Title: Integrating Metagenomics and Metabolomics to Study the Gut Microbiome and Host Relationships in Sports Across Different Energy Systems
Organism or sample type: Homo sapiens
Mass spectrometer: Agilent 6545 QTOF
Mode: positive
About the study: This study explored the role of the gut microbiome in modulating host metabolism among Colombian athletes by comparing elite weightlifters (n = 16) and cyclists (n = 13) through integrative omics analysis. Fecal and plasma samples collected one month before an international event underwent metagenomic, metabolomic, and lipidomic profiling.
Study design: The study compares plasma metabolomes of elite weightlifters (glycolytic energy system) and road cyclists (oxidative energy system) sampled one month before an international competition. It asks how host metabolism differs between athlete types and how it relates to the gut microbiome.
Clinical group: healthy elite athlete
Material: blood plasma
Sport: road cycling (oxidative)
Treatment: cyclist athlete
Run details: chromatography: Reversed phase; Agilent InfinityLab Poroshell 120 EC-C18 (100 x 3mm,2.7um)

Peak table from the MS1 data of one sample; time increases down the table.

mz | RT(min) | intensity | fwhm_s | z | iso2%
662.064 | 0.71 | 1.7e3 | 9 | - | -
231.055 | 0.71 | 1.5e3 | 14 | - | -
115.070 | 0.71 | 1.5e3 | 12 | - | -
760.034 | 0.71 | 1.1e3 | 21 | - | -
983.103 | 0.73 | 4.5e3 | 8 | 1 | -
872.185 | 0.73 | 2.2e3 | 8 | 1 | -
99.092 | 0.73 | 1.8e3 | 14 | - | -
98.984 | 0.74 | 6.1e3 | 10 | - | -
271.051 | 0.74 | 1.4e3 | 10 | - | -
691.013 | 0.76 | 2.4e3 | 29 | - | -
161.088 | 0.78 | 5.9e3 | 7 | - | -
247.123 | 0.78 | 5.5e3 | 7 | - | -
189.087 | 0.78 | 3.5e3 | 20 | - | -
157.006 | 0.78 | 2.3e3 | 25 | - | -
258.030 | 0.78 | 1.2e3 | 19 | - | -
345.021 | 0.78 | 1.1e3 | 15 | - | -
224.128 | 0.79 | 7.1e3 | 4 | - | -
142.086 | 0.79 | 7.1e3 | 4 | - | -
144.102 | 0.79 | 6.6e3 | 4 | - | -
243.006 | 0.79 | 4.9e3 | 32 | - | -
133.031 | 0.79 | 4.6e3 | 3 | - | -
114.997 | 0.79 | 4.5e3 | 4 | - | -
85.029 | 0.79 | 3.8e3 | 3 | - | -
111.007 | 0.79 | 3.1e3 | 4 | - | -
130.050 | 0.79 | 2.7e3 | 15 | - | -
145.049 | 0.79 | 2.6e3 | 5 | - | -
262.128 | 0.79 | 2.4e3 | 4 | - | -
130.086 | 0.79 | 2.4e3 | 8 | - | -
174.009 | 0.79 | 2.2e3 | 17 | - | -
150.077 | 0.79 | 2.1e3 | 3 | - | -
171.021 | 0.79 | 2.0e3 | 18 | - | -
229.998 | 0.79 | 1.8e3 | 20 | - | -
82.945 | 0.79 | 1.7e3 | 17 | - | -
284.081 | 0.79 | 1.5e3 | 4 | - | -
199.017 | 0.79 | 1.2e3 | 20 | - | -
241.155 | 0.81 | 6.2e3 | 13 | 1 | -
100.075 | 0.81 | 3.0e3 | 4 | - | -
342.015 | 0.81 | 1.9e3 | 16 | - | -
344.014 | 0.81 | 1.9e3 | 14 | - | -
174.076 | 0.81 | 1.8e3 | 4 | - | -
300.023 | 0.81 | 1.6e3 | 8 | - | -
350.017 | 0.81 | 1.3e3 | 12 | - | -
130.073 | 0.81 | 1.1e3 | 16 | - | -
142.991 | 0.81 | 1.1e3 | 11 | - | -
527.083 | 0.83 | 6.2e3 | 4 | - | -
109.064 | 0.83 | 6.0e3 | 4 | - | -
137.059 | 0.83 | 5.8e3 | 4 | - | -
117.057 | 0.83 | 4.2e3 | 4 | - | -
819.173 | 0.83 | 3.2e3 | 3 | - | -
108.081 | 0.83 | 1.8e3 | 3 | - | -
245.160 | 0.83 | 1.5e3 | 4 | - | -
137.102 | 0.83 | 1.3e3 | 4 | - | -
261.058 | 0.84 | 1.7e3 | 5 | - | -
318.059 | 0.84 | 1.5e3 | 15 | - | -
158.963 | 0.84 | 1.3e3 | 31 | - | -
114.076 | 0.86 | 5.8e3 | 18 | - | -
692.018 | 0.86 | 3.7e3 | 37 | - | -
86.096 | 0.86 | 1.4e3 | 12 | - | -
108.045 | 0.89 | 5.7e3 | 4 | - | -
154.050 | 0.89 | 5.1e3 | 4 | - | -
112.100 | 0.89 | 4.6e3 | 34 | - | -
276.145 | 0.91 | 3.8e3 | 4 | - | -
84.961 | 0.91 | 1.4e3 | 14 | - | -
693.023 | 0.91 | 1.4e3 | 40 | 1 | 42
142.086 | 0.93 | 2.9e3 | 7 | - | -
257.113 | 0.93 | 2.8e3 | 5 | - | -
477.105 | 0.94 | 6.5e3 | 6 | 1 | -
139.050 | 0.94 | 2.1e3 | 7 | - | -
122.024 | 0.94 | 1.8e3 | 5 | - | -
70.065 | 0.94 | 1.6e3 | 10 | - | -
769.193 | 0.94 | 1.5e3 | 6 | - | -
140.034 | 0.94 | 1.5e3 | 4 | - | -
152.903 | 0.97 | 1.1e3 | 10 | - | -
113.107 | 0.97 | 1.1e3 | 54 | - | -
159.066 | 0.99 | 3.1e3 | 8 | - | -
144.102 | 0.99 | 2.0e3 | 8 | - | -
170.914 | 0.99 | 1.7e3 | 14 | - | -
85.029 | 0.99 | 1.5e3 | 8 | - | -
662.057 | 1.01 | 2.0e3 | 22 | - | -
262.165 | 1.02 | 4.7e3 | 6 | 1 | -
86.937 | 1.02 | 1.3e3 | 9 | - | -
127.050 | 1.04 | 1.6e3 | 7 | - | -
103.058 | 1.04 | 1.3e3 | 14 | - | -
193.930 | 1.04 | 1.2e3 | 22 | - | -
110.060 | 1.06 | 3.3e3 | 7 | - | -
90.903 | 1.06 | 1.2e3 | 9 | - | -
166.072 | 1.07 | 3.7e3 | 6 | - | -
1037.020 | 1.07 | 1.2e3 | 21 | - | -
140.951 | 1.07 | 1.2e3 | 7 | - | -
75.946 | 1.09 | 2.4e3 | 20 | - | -
67.998 | 1.11 | 1.3e3 | 29 | - | -
151.062 | 1.17 | 6.1e3 | 7 | - | -
294.153 | 1.17 | 1.6e3 | 5 | - | -
87.925 | 1.17 | 1.4e3 | 8 | - | -
137.046 | 1.21 | 1.9e3 | 4 | - | -
118.943 | 1.21 | 1.4e3 | 21 | - | -
93.984 | 1.24 | 2.3e3 | 26 | - | -
247.109 | 1.27 | 2.2e3 | 6 | - | -
367.150 | 1.29 | 1.5e3 | 5 | - | -
116.973 | 1.29 | 1.2e3 | 8 | - | -
